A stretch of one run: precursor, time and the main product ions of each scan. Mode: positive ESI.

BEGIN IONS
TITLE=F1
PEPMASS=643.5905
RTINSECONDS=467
107.9379 12
118.9711 13
120.9877 26
121.9892 14
123.0798 13
136.9835 77
177.1465 11
235.0605 11
381.4693 13
389.2884 10
391.2971 12
393.3051 15
605.6614 12
643.5918 100
END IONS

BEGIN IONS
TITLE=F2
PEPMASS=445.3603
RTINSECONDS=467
82.9124 19
123.0550 11
206.0352 10
209.0206 11
241.1038 11
244.9225 12
257.1095 9
309.1591 12
327.8164 10
403.8032 10
409.9798 10
411.1683 10
443.1853 17
445.3636 100
END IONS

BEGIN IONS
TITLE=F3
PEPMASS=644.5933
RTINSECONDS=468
120.9868 100
121.9873 17
136.9831 16
149.0268 16
170.9921 17
263.1486 16
367.1277 14
367.1740 14
373.2854 14
391.3010 69
392.2932 23
393.3114 31
641.3041 16
644.5927 41
END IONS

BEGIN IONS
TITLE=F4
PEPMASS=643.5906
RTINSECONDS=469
120.9889 45
136.9846 63
152.9802 16
170.9922 11
183.0421 10
324.9688 13
339.1331 11
354.1035 10
359.1282 13
373.2860 15
392.3029 12
641.3680 11
641.4580 13
643.5873 100
END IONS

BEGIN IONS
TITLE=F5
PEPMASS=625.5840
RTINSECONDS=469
227.9097 6
267.9274 4
269.9231 5
540.0020 10
622.0290 100
623.0308 30
624.0369 6
END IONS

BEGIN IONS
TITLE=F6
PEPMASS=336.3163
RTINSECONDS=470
83.0548 16
95.0557 31
122.0029 15
123.0960 23
128.0807 24
135.0909 22
139.0824 16
187.8592 15
249.1039 21
303.2926 28
319.2860 100
320.2835 17
321.3061 48
336.3187 53
END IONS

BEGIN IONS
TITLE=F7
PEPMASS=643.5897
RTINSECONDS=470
120.9896 35
121.9886 13
136.9849 9
149.0754 8
163.0443 9
170.9169 9
177.0182 9
278.1337 9
373.2872 14
391.2967 14
477.2218 11
587.4425 14
628.9283 9
643.5887 100
END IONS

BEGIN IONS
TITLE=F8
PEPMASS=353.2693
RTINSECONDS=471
94.9865 13
97.0148 12
113.0494 16
117.0469 15
129.0494 25
184.1940 11
211.8529 11
223.0768 15
295.2671 15
313.2829 27
314.2821 17
331.2926 100
332.2964 17
353.2745 14
END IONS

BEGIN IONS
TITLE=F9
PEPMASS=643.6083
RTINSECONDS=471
120.9870 100
121.9875 20
122.9831 17
136.9851 20
152.9828 33
170.9923 27
223.0747 14
248.9758 17
307.1469 14
337.1112 14
382.2631 15
391.3044 21
609.1315 14
641.4054 13
END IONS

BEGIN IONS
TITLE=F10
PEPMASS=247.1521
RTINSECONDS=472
124.0614 100
125.0666 12
148.0653 4
165.0906 7
221.1314 6
247.1516 31
END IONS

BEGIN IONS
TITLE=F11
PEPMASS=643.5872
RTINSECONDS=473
120.9887 27
121.9869 16
136.9837 31
152.9801 12
157.8716 11
170.9917 15
225.0923 10
310.8261 11
345.1427 12
392.3004 19
425.2240 10
470.9621 13
625.6105 12
643.5829 100
END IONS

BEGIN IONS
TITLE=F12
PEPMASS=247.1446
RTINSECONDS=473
83.0286 6
124.0612 100
125.0634 7
148.0635 11
206.1221 12
END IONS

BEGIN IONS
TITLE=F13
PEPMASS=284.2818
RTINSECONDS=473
82.9136 9
107.0560 9
123.0169 9
125.0316 10
135.0550 18
137.0311 9
147.0995 10
181.0634 8
200.1172 8
207.1596 8
218.8976 8
249.1391 10
259.8793 10
284.2829 100
END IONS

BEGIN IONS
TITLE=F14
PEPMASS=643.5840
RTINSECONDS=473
118.9706 37
120.9896 74
136.9850 59
137.9839 20
152.9809 20
170.9952 16
184.8711 13
329.1510 16
373.2879 14
374.2867 14
391.3020 49
392.2896 15
641.3238 14
643.5854 100
END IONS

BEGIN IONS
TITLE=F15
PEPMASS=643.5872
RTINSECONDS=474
120.9865 9
123.0520 4
136.9836 13
152.9837 10
171.0788 5
186.9412 5
203.1200 5
373.2900 12
391.2930 5
392.2964 7
404.3483 5
443.2571 5
627.5983 6
643.5864 100
END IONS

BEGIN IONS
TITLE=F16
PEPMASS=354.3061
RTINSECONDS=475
76.9756 22
89.0126 12
97.0182 13
98.9703 14
99.0375 26
101.0115 24
113.0523 36
139.0936 16
147.0601 19
223.0849 19
313.2795 79
331.2942 100
332.2966 55
354.3099 48
END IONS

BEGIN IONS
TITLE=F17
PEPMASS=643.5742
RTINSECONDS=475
120.9882 100
136.9845 29
138.9877 13
152.9859 20
153.9884 19
170.9953 18
190.0613 12
259.1200 21
327.1302 15
391.2927 26
392.2989 20
393.2977 20
399.2752 13
616.2334 12
END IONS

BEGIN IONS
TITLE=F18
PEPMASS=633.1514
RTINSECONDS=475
78.9482 5
79.0248 4
101.0314 4
168.0888 5
190.9913 5
226.9343 5
299.0666 5
311.2900 4
363.1377 6
493.2537 5
506.0289 5
588.3885 5
631.4743 11
633.1521 100
END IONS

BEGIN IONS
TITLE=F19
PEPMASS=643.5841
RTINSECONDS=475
120.9877 54
136.9809 47
147.1046 14
152.9848 31
255.0004 16
261.0711 18
319.2159 15
365.1891 16
366.1956 28
369.0791 15
373.2668 15
392.3062 23
625.5828 20
643.5898 100
END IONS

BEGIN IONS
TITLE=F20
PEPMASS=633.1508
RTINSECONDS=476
146.9817 3
184.0659 3
184.8656 3
224.0428 3
265.0072 3
356.0677 4
357.0693 3
371.0846 4
446.1307 4
447.1128 5
463.3647 2
616.6343 3
631.4409 3
633.1519 100
END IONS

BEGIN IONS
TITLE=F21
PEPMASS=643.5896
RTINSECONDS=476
97.0349 12
113.0347 15
119.9727 17
120.9883 100
136.9845 44
152.9789 17
153.9823 12
170.9883 12
209.0651 17
212.0866 15
231.9447 12
309.1242 12
625.5659 28
643.5936 86
END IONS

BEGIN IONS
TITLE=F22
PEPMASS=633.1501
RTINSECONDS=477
135.0918 1
207.0155 1
224.0472 2
225.0461 1
282.0363 1
300.0513 1
356.0652 1
357.0591 1
371.0919 2
372.0913 1
373.0936 4
374.0856 2
447.1161 1
633.1501 100
END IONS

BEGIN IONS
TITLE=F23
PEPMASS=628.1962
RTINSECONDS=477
207.0162 31
223.0468 79
225.0262 28
266.9883 57
281.0435 35
284.9996 46
298.0688 20
299.0506 28
355.0606 85
357.0625 22
371.0892 100
372.0921 41
373.0946 33
445.1114 24
END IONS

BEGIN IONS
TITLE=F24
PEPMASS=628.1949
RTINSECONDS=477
207.0137 21
223.0470 31
225.0261 17
266.9888 11
281.0383 27
284.9974 12
297.0678 12
299.0473 12
355.0601 28
356.0606 14
371.0952 100
372.0960 27
373.0874 19
445.1127 23
END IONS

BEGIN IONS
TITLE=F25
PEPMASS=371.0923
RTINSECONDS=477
137.0712 14
172.9593 17
179.9444 20
248.9771 18
250.9501 34
266.9850 33
283.0255 17
284.9954 36
285.9910 15
305.2011 17
327.0644 16
355.0623 100
356.0560 45
369.1419 26
END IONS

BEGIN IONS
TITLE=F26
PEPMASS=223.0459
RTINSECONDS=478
131.0357 16
137.9378 34
138.9478 31
160.0852 14
180.9484 18
182.0686 16
182.9424 44
183.9485 13
200.9530 32
207.0143 100
208.0141 20
208.9972 30
209.9982 26
210.9928 14
END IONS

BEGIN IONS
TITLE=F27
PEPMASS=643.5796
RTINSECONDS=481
95.0533 7
118.9714 16
120.9876 100
121.0373 8
122.9897 12
136.9824 38
138.9866 7
152.9821 21
252.1131 8
309.1723 7
391.2929 14
392.3001 9
641.4197 7
643.5891 78
END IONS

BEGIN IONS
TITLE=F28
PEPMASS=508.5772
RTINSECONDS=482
139.9657 4
167.1250 4
181.1056 4
194.1088 4
284.3169 6
295.1309 5
317.1915 4
337.2791 5
347.1360 4
369.8155 4
394.3614 4
465.5567 5
493.4692 4
508.5812 100
END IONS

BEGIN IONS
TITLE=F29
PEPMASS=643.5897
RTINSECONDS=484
107.9416 13
120.9871 93
136.9838 60
171.7969 13
184.8709 26
213.0571 16
237.1065 21
391.2948 14
407.2922 19
443.2876 13
641.3091 22
641.3542 18
641.5356 13
643.5867 100
END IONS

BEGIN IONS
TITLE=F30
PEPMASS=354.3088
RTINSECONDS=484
99.0337 12
101.0111 14
113.0519 16
121.0411 13
131.0616 21
145.0815 13
147.0604 13
223.0787 14
295.2627 13
313.2814 59
331.2925 100
332.2950 24
333.2994 12
354.3072 75
END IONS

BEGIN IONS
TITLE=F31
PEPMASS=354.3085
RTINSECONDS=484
76.9734 10
89.0135 10
99.0321 11
113.0532 9
123.0146 7
129.0485 8
147.0613 15
313.2784 56
314.2798 7
331.2914 100
332.2951 11
349.3049 10
352.1809 7
354.3111 81
END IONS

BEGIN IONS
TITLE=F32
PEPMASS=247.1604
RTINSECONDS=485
124.0614 100
125.0628 11
END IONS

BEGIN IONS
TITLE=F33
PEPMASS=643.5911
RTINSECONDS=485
118.9404 5
120.9864 26
136.9831 12
152.9817 14
281.0909 6
288.9493 4
353.2612 4
391.3052 11
407.2987 5
483.3286 4
584.3115 4
641.2848 5
641.5881 5
643.5870 100
END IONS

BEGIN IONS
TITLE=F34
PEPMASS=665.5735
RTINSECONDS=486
120.9868 89
121.9880 15
122.9828 12
136.9852 70
194.0694 12
311.1602 12
340.2264 17
373.2957 15
391.2999 40
508.4119 12
643.5870 100
644.5922 86
663.4052 12
665.5728 41
END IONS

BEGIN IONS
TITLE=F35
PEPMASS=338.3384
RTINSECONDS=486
81.0404 71
85.0684 63
94.0433 43
95.0565 53
97.0733 100
209.0663 67
212.1802 92
229.0218 47
235.2285 52
242.8337 51
256.2597 47
265.1365 44
303.2934 44
322.8507 42
END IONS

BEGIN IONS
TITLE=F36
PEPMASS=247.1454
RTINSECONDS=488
124.0608 100
125.0650 13
165.0937 5
END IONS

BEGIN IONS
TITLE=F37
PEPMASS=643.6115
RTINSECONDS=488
120.9863 100
121.9872 39
136.9861 23
145.0328 19
151.0926 18
170.9899 36
373.2979 24
391.2960 63
402.3584 15
469.3493 14
542.5019 14
582.8844 16
641.4203 21
641.4789 14
END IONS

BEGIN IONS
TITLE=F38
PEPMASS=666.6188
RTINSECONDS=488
80.9197 14
118.9689 11
120.9879 62
136.9850 31
152.9845 20
195.0435 7
245.0671 9
323.9924 8
523.4803 9
643.5883 100
644.5905 57
645.5868 11
645.6179 10
663.5106 10
END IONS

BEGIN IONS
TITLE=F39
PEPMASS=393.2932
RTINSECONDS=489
81.0381 12
95.0569 10
107.9375 12
149.0009 87
179.0848 11
209.0514 10
221.0924 13
261.1281 10
307.1426 14
373.1886 12
391.1625 31
391.2079 17
391.2325 14
393.2905 100
END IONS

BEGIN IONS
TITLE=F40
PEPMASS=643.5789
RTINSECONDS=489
120.9879 100
122.9847 13
136.9858 57
137.9857 12
152.9792 26
154.9928 11
155.9658 11
170.9907 17
184.8679 14
196.9767 10
383.2069 12
391.2994 50
392.2942 11
641.3162 18
END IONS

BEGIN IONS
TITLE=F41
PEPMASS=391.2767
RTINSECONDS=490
107.9387 5
113.1067 7
149.0009 100
150.0059 5
154.9516 6
157.9830 4
167.0152 13
207.0708 5
265.1256 5
282.8793 6
289.9965 5
367.2596 5
367.7587 5
389.3104 5
END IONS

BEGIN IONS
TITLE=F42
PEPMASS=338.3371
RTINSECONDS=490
83.0539 85
107.0579 69
111.0570 86
135.0961 85
137.1099 65
184.8710 64
209.0585 57
242.8349 54
248.2331 52
268.2515 88
279.1063 87
296.2813 57
303.2896 91
321.3041 100
END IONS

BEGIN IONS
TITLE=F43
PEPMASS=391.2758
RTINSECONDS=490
149.0004 100
150.0046 9
167.0127 14
179.0839 5
191.0468 4
202.0606 4
275.1342 5
END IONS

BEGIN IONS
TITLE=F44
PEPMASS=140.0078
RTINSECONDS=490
80.9187 13
83.0179 7
112.9269 6
140.0077 100
END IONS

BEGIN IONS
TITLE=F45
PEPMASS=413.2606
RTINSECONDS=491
80.9173 5
120.0283 4
121.0742 6
188.9927 7
205.0225 4
297.0662 4
301.1327 12
361.8353 5
374.0452 4
377.2728 4
411.1250 5
411.2264 7
411.3010 5
413.2594 100
END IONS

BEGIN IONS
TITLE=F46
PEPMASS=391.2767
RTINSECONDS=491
130.0343 10
149.0006 100
156.9261 12
167.0171 9
191.0037 10
223.0430 11
232.9174 9
237.0938 16
263.9779 10
276.9849 11
294.0906 9
294.1186 10
314.6891 10
321.7151 10
END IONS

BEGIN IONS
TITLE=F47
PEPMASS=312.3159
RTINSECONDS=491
80.9185 4
111.0531 8
123.0581 5
128.0843 4
146.9153 5
165.0634 4
188.0220 4
201.1834 4
237.1250 4
238.0533 4
254.7522 4
265.0827 4
310.2953 8
312.3145 100
END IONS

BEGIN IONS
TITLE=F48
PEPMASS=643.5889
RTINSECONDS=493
120.9870 56
121.9880 22
136.9861 100
170.9914 16
177.0600 8
264.2297 9
299.0950 9
373.2857 11
391.2990 26
571.1619 11
586.5260 8
640.5712 8
641.4746 9
643.5881 71
END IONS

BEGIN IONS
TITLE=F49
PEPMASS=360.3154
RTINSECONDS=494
80.9161 5
97.0269 4
102.0260 3
164.9990 4
167.0854 3
184.8761 6
198.9485 4
229.1198 3
287.9670 4
328.1729 4
330.8271 4
350.2716 3
358.1888 3
360.3132 100
END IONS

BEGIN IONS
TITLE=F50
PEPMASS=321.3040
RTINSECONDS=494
83.0532 8
95.0556 18
96.0595 8
97.0693 8
111.0568 12
153.1042 12
167.9733 8
177.9996 8
192.1648 10
248.1550 10
269.1351 9
279.1030 11
318.9569 10
321.3037 100
END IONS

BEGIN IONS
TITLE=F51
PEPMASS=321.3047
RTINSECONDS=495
83.0522 7
95.0567 26
97.0734 11
100.0585 9
111.0896 10
113.9612 7
135.0967 7
146.8927 8
168.0565 9
261.0863 8
303.2866 25
319.1236 7
319.1887 10
321.3042 100
END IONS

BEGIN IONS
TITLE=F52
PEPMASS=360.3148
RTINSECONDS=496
80.9175 9
82.9143 4
115.0461 3
137.0432 5
164.9905 6
184.8676 3
206.9504 5
211.0741 3
221.0602 4
229.0874 3
243.8347 3
303.1494 3
305.2889 3
360.3145 100
END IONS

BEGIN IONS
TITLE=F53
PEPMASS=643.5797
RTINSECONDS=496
120.9873 100
122.9804 9
136.9840 58
152.9792 11
179.9852 12
209.1398 10
391.2763 10
391.2963 11
392.2958 13
479.2400 10
610.5638 14
626.5790 11
640.3190 10
641.3239 15
END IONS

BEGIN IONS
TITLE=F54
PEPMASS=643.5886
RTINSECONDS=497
118.9736 8
120.9881 34
121.9890 24
136.9841 18
152.9826 13
197.0589 7
365.1889 7
373.2898 6
391.2935 6
587.5560 6
591.3936 8
641.2810 7
641.3279 7
643.5907 100
END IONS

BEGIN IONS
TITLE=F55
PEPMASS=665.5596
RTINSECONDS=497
120.9871 61
136.9837 39
152.9827 23
170.9930 23
178.9817 18
245.0674 11
391.2907 9
392.3000 12
508.4125 9
581.9041 9
613.5184 10
643.5908 100
644.5887 56
649.5697 8
END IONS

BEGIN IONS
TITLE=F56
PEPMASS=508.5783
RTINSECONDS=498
80.9155 2
123.0147 4
158.0961 2
209.0575 3
216.9076 3
221.0995 3
253.0831 2
256.2838 3
259.1853 3
310.2567 3
431.3179 2
447.2657 2
469.3728 2
508.5775 100
END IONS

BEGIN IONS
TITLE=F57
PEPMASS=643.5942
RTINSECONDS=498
120.9860 19
121.9886 18
136.9840 45
137.9875 7
152.9855 15
170.9917 11
227.0122 7
236.7994 6
373.2858 11
391.3004 44
407.2901 10
641.3021 7
641.4520 7
643.5906 100
END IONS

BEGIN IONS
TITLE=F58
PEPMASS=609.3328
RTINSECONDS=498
137.0352 12
162.9780 9
178.9794 10
213.0941 11
245.0650 10
272.0627 11
309.1230 11
323.1353 13
351.1714 11
354.7831 10
361.3047 10
371.0956 12
379.1648 10
609.3400 100
END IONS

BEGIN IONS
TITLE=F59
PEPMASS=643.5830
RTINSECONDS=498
120.9875 100
122.9846 11
136.9837 10
138.9801 8
152.9856 20
170.9941 19
223.0716 6
369.1781 8
373.2914 14
389.2759 7
391.2941 44
393.2968 7
625.5721 10
643.5869 94
END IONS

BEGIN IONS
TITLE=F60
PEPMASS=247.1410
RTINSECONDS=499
83.0302 4
124.0620 100
125.0652 8
148.0652 17
189.0959 6
END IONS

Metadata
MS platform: maXis
Run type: blank
Study: 20200205 FecalKit LCMS Evaluation
Keywords: fecal, swabs
Accession: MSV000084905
